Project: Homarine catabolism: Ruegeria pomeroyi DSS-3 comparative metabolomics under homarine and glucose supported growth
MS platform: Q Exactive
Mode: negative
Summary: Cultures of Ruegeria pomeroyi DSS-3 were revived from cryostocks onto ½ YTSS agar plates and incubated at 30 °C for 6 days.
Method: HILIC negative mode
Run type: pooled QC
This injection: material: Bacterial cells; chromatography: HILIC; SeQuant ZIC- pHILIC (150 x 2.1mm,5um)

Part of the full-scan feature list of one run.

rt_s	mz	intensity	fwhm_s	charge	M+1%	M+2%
646	186.0777	7.5e4	5	-	-	-
646	98.9477	1.9e5	1	-	-	-
648	98.9477	1.9e5	2	-	-	-
649	91.0289	2.2e5	5	1	7	-
649	99.0187	6.6e4	38	-	-	-
649	61.0164	9.1e4	2	-	-	-
650	101.0232	8.4e4	19	-	-	-
650	109.0395	2.9e5	1	-	-	-
650	61.0167	1.9e5	2	-	-	-
651	75.0075	3.6e5	3	-	-	-
651	109.0395	2.9e5	5	-	-	-
651	132.0556	2.5e5	6	-	-	-
651	210.9312	1.8e5	1	-	-	-
651	136.8906	1.8e5	1	-	-	-
651	66.0085	1.4e5	1	-	-	-
651	61.0006	1.3e5	17	-	-	-
651	121.0508	1.2e5	7	-	-	-
651	85.9983	1.1e5	1	-	-	-
651	131.0353	8.9e4	4	-	-	-
651	215.0324	8.8e4	1	-	-	-
651	286.9119	8.4e4	3	-	-	-
651	78.9176	5.8e4	1	-	-	-
651	288.9088	5.7e4	1	-	-	-
652	166.0217	1.7e5	7	-	-	-
653	75.0075	3.2e5	1	-	-	-
653	90.0085	6.9e4	1	-	-	-
654	75.0075	3.4e5	1	-	-	-
655	98.9478	1.9e5	26	-	-	-
655	118.9257	6.5e4	9	-	-	-
655	75.0075	3.2e5	1	-	-	-
655	61.0165	2.0e5	2	-	-	-
657	61.0173	2.0e5	1	-	-	-
657	214.0812	7.9e4	4	-	-	-
658	75.0075	3.4e5	2	-	-	-
658	128.0341	3.0e5	9	-	-	-
658	313.1129	2.2e5	9	-	-	-
658	397.0041	1.2e5	11	-	-	-
658	105.0445	1.3e5	1	-	-	-
658	121.0508	1.0e5	2	-	-	-
658	130.0399	9.3e4	1	-	-	-
